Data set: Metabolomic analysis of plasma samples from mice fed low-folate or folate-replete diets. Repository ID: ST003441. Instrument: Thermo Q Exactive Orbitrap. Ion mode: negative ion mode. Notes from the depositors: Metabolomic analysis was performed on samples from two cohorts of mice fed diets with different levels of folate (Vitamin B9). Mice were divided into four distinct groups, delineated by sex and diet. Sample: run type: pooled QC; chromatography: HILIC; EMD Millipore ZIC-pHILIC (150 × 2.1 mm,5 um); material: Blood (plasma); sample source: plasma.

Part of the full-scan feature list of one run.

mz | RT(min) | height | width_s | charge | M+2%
166.023 | 12.43 | 2.5e4 | 55 | - | -
236.912 | 12.45 | 8.1e4 | 15 | - | -
432.939 | 12.45 | 6.7e4 | 6 | - | -
274.897 | 12.45 | 5.7e4 | 9 | - | -
118.944 | 12.45 | 3.1e4 | 11 | - | -
430.919 | 12.45 | 2.9e4 | 7 | - | -
310.957 | 12.45 | 2.9e4 | 7 | - | -
130.999 | 12.45 | 2.8e4 | 12 | - | -
284.268 | 12.45 | 2.7e4 | 23 | - | -
456.850 | 12.45 | 2.3e4 | 7 | - | -
158.935 | 12.47 | 1.6e5 | 20 | - | -
310.970 | 12.47 | 1.5e5 | 8 | - | -
449.953 | 12.47 | 1.2e5 | 6 | - | -
332.951 | 12.47 | 7.7e4 | 7 | - | -
336.869 | 12.47 | 7.1e4 | 8 | - | -
224.907 | 12.47 | 6.3e4 | 12 | - | -
528.926 | 12.47 | 5.5e4 | 5 | - | -
276.848 | 12.47 | 4.8e4 | 9 | - | -
332.939 | 12.47 | 3.3e4 | 12 | - | -
153.093 | 12.47 | 3.0e4 | 45 | - | -
125.061 | 12.47 | 2.8e4 | 86 | - | -
139.077 | 12.47 | 2.6e4 | 88 | - | -
236.174 | 12.47 | 2.4e4 | 13 | - | -
225.797 | 12.47 | 2.3e4 | 6 | - | -
252.982 | 12.49 | 7.6e4 | 13 | - | -
217.017 | 12.49 | 6.3e4 | 8 | - | -
250.987 | 12.49 | 4.1e4 | 8 | - | -
258.894 | 12.49 | 3.9e4 | 12 | - | -
334.864 | 12.49 | 3.9e4 | 18 | - | -
354.933 | 12.49 | 3.5e4 | 6 | - | -
354.922 | 12.49 | 2.9e4 | 6 | - | -
206.946 | 12.49 | 2.7e4 | 9 | - | -
332.961 | 12.49 | 2.7e4 | 11 | - | -
147.030 | 12.51 | 2.0e5 | 15 | - | -
212.990 | 12.51 | 1.9e5 | 13 | - | -
231.000 | 12.51 | 1.4e5 | 13 | - | -
336.899 | 12.53 | 2.1e5 | 61 | 1 | -
213.002 | 12.53 | 1.2e5 | 12 | - | -
126.989 | 12.53 | 7.2e4 | 13 | - | -
335.903 | 12.53 | 6.0e4 | 54 | - | -
154.999 | 12.53 | 4.5e4 | 13 | - | -
502.929 | 12.53 | 4.0e4 | 12 | - | -
246.978 | 12.53 | 3.3e4 | 14 | - | -
192.920 | 12.53 | 3.0e4 | 58 | - | -
405.030 | 12.53 | 2.9e4 | 6 | - | -
169.000 | 12.53 | 2.7e4 | 12 | - | -
241.145 | 12.53 | 2.7e4 | 37 | - | -
234.984 | 12.55 | 9.4e4 | 12 | - | -
190.953 | 12.55 | 6.9e4 | 8 | - | -
191.035 | 12.55 | 6.3e4 | 9 | - | -
330.864 | 12.55 | 2.3e4 | 14 | - | -
169.012 | 12.55 | 2.3e4 | 7 | - | -
125.900 | 12.57 | 1.2e5 | 43 | - | -
414.877 | 12.57 | 2.7e4 | 31 | - | -
215.093 | 12.57 | 2.5e4 | 119 | - | -
99.009 | 12.57 | 2.4e4 | 42 | - | -
157.015 | 12.59 | 1.3e5 | 8 | - | -
205.036 | 12.59 | 9.5e4 | 12 | - | -
189.125 | 12.59 | 8.7e4 | 15 | - | -
281.151 | 12.59 | 3.7e4 | 31 | - | -
329.125 | 12.59 | 2.8e4 | 41 | - | -
187.025 | 12.59 | 2.4e4 | 12 | - | -
371.067 | 12.59 | 2.3e4 | 67 | - | -
285.155 | 12.61 | 8.0e4 | 12 | - | -
257.925 | 12.61 | 6.9e4 | 267 | - | -
196.929 | 12.61 | 4.8e4 | 57 | - | -
277.040 | 12.61 | 2.7e4 | 18 | - | -
305.049 | 12.63 | 1.7e5 | 17 | - | -
174.947 | 12.63 | 1.1e5 | 55 | - | -
484.881 | 12.63 | 4.1e4 | 34 | - | -
308.058 | 12.63 | 3.4e4 | 66 | - | -
407.903 | 12.63 | 3.4e4 | 49 | - | -
161.094 | 12.63 | 2.7e4 | 13 | - | -
396.866 | 12.65 | 5.8e4 | 41 | - | -
272.884 | 12.65 | 4.8e4 | 35 | - | -
118.952 | 12.65 | 3.6e4 | 49 | - | -
158.945 | 12.65 | 3.6e4 | 61 | - | -
171.075 | 12.65 | 3.5e4 | 16 | - | -
229.072 | 12.65 | 2.3e4 | 52 | - | -
216.982 | 12.67 | 9.8e4 | 13 | - | -
234.914 | 12.67 | 5.2e4 | 29 | - | -
288.950 | 12.67 | 3.4e4 | 19 | - | -
194.906 | 12.69 | 1.8e5 | 36 | - | -
224.916 | 12.69 | 4.5e4 | 61 | - | -
357.084 | 12.69 | 4.4e4 | 8 | - | -
306.077 | 12.69 | 3.4e4 | 44 | - | -
140.072 | 12.71 | 4.7e4 | 47 | - | -
136.992 | 12.71 | 3.4e4 | 31 | - | -
370.870 | 12.73 | 8.3e4 | 36 | 1 | -
467.142 | 12.73 | 5.5e4 | 31 | 1 | -
154.063 | 12.73 | 4.5e4 | 46 | - | -
474.844 | 12.73 | 4.0e4 | 28 | - | -
313.932 | 12.73 | 3.9e4 | 23 | - | -
288.910 | 12.73 | 3.6e4 | 29 | - | -
277.145 | 12.73 | 3.3e4 | 65 | - | -
312.900 | 12.73 | 3.3e4 | 40 | - | -
325.185 | 12.73 | 2.5e4 | 43 | - | -
430.837 | 12.73 | 2.4e4 | 26 | - | -
310.903 | 12.75 | 2.0e5 | 40 | - | -
411.091 | 12.75 | 4.9e4 | 31 | - | -
136.937 | 12.75 | 2.8e4 | 44 | - | -
215.057 | 12.75 | 2.7e4 | 46 | - | -
260.911 | 12.75 | 2.3e4 | 54 | - | -
208.935 | 12.77 | 1.4e5 | 32 | - | -
286.913 | 12.77 | 7.3e4 | 30 | - | -
265.149 | 12.77 | 4.6e4 | 37 | - | -
79.957 | 12.77 | 2.8e4 | 81 | - | -
343.065 | 12.77 | 2.4e4 | 35 | - | -
235.954 | 12.81 | 2.8e4 | 28 | - | -
233.925 | 12.83 | 1.6e5 | 38 | - | -
294.889 | 12.83 | 5.4e4 | 36 | - | -
210.932 | 12.83 | 5.2e4 | 35 | - | -
134.961 | 12.83 | 4.3e4 | 63 | - | -
310.130 | 12.83 | 2.3e4 | 50 | - | -
217.072 | 12.83 | 2.3e4 | 40 | - | -
311.170 | 12.83 | 2.3e4 | 43 | - | -
293.892 | 12.85 | 7.3e4 | 40 | - | -
279.907 | 12.85 | 2.4e4 | 94 | - | -
246.930 | 12.87 | 5.1e4 | 53 | - | -
139.007 | 12.89 | 2.6e5 | 22 | - | -
187.062 | 12.89 | 3.1e4 | 306 | - | -
227.093 | 12.89 | 2.5e4 | 82 | - | -
159.114 | 12.91 | 5.4e4 | 17 | - | -
195.906 | 12.91 | 3.0e4 | 37 | - | -
260.918 | 12.91 | 2.9e4 | 70 | - | -
328.880 | 12.91 | 2.6e4 | 44 | - | -
123.902 | 12.93 | 2.7e5 | 7 | - | -
155.947 | 12.95 | 1.9e5 | 43 | - | -
174.963 | 12.97 | 5.3e4 | 44 | - | -
154.966 | 12.97 | 4.1e4 | 13 | - | -
286.014 | 12.97 | 2.4e4 | 45 | - | -
174.955 | 12.99 | 2.6e5 | 43 | - | -
234.922 | 12.99 | 1.0e5 | 40 | - | -
311.902 | 12.99 | 4.7e4 | 37 | - | -
148.962 | 12.99 | 2.3e4 | 58 | - | -
214.940 | 12.99 | 2.3e4 | 54 | - | -
238.109 | 13.01 | 1.0e5 | 297 | - | -
236.922 | 13.01 | 2.5e4 | 53 | - | -
172.966 | 13.01 | 2.3e4 | 14 | - | -
78.959 | 13.03 | 5.6e4 | 23 | - | -
259.921 | 13.03 | 4.2e4 | 236 | - | -
420.856 | 13.03 | 2.9e4 | 50 | - | -
298.914 | 13.05 | 1.1e5 | 302 | - | -
156.955 | 13.05 | 6.7e4 | 52 | - | -
338.897 | 13.05 | 3.3e4 | 55 | - | -
359.881 | 13.05 | 2.4e4 | 48 | - | -
234.933 | 13.07 | 4.2e4 | 46 | - | -
386.183 | 13.07 | 2.6e4 | 120 | - | -
377.984 | 13.07 | 2.4e4 | 48 | - | -
312.012 | 13.09 | 4.9e4 | 60 | - | -
258.992 | 13.09 | 2.6e4 | 17 | - | -
357.885 | 13.09 | 2.3e4 | 59 | - | -
194.940 | 13.11 | 1.2e5 | 69 | - | -
276.932 | 13.11 | 9.5e4 | 275 | - | -
358.881 | 13.11 | 8.2e4 | 65 | - | -
258.922 | 13.13 | 2.4e5 | 275 | - | -
380.864 | 13.15 | 4.3e4 | 46 | - | -
125.900 | 13.17 | 9.1e4 | 12 | - | -
398.874 | 13.17 | 3.6e4 | 39 | - | -
310.879 | 13.17 | 3.0e4 | 53 | - | -
262.909 | 13.23 | 4.2e4 | 54 | - | -
436.859 | 13.23 | 3.6e4 | 37 | - | -
458.841 | 13.25 | 2.5e4 | 48 | - | -
244.906 | 13.27 | 5.5e4 | 58 | - | -
294.905 | 13.29 | 3.5e4 | 47 | - | -
152.972 | 13.33 | 2.9e4 | 50 | - | -
240.871 | 13.41 | 1.6e5 | 13 | - | -
238.871 | 13.41 | 1.1e5 | 13 | - | -
237.872 | 13.41 | 1.1e5 | 13 | - | -
386.035 | 13.41 | 8.3e4 | 11 | - | -
239.872 | 13.41 | 7.0e4 | 12 | - | -
160.893 | 13.41 | 4.8e4 | 15 | - | -
78.959 | 13.41 | 4.3e4 | 79 | - | -
318.849 | 13.41 | 3.9e4 | 11 | - | -
158.894 | 13.41 | 3.2e4 | 9 | - | -
164.896 | 13.41 | 2.6e4 | 15 | - | -
234.873 | 13.43 | 1.0e5 | 13 | - | -
162.894 | 13.43 | 7.0e4 | 12 | - | -
242.873 | 13.43 | 6.5e4 | 15 | - | -
236.871 | 13.43 | 6.1e4 | 13 | - | -
159.894 | 13.43 | 4.3e4 | 13 | - | -
316.848 | 13.43 | 2.5e4 | 12 | - | -
315.850 | 13.43 | 2.4e4 | 11 | - | -
389.038 | 13.43 | 2.4e4 | 12 | - | -
156.895 | 13.45 | 3.8e4 | 17 | - | -
125.900 | 13.45 | 3.3e4 | 12 | - | -
161.895 | 13.45 | 2.8e4 | 15 | - | -
287.040 | 13.60 | 2.7e4 | 22 | - | -
219.067 | 13.62 | 6.5e4 | 22 | - | -
351.011 | 13.62 | 3.7e4 | 29 | - | -
185.091 | 13.64 | 1.5e5 | 27 | - | -
265.058 | 13.64 | 6.9e4 | 22 | - | -
314.190 | 13.64 | 6.9e4 | 22 | - | -
285.039 | 13.64 | 5.2e4 | 22 | - | -
269.074 | 13.64 | 3.7e4 | 21 | - | -
307.030 | 13.64 | 3.5e4 | 22 | - | -
181.060 | 13.64 | 3.3e4 | 23 | - | -
334.143 | 13.64 | 3.3e4 | 18 | - | -
203.089 | 13.66 | 7.7e4 | 24 | - | -
243.082 | 13.66 | 4.2e4 | 24 | - | -
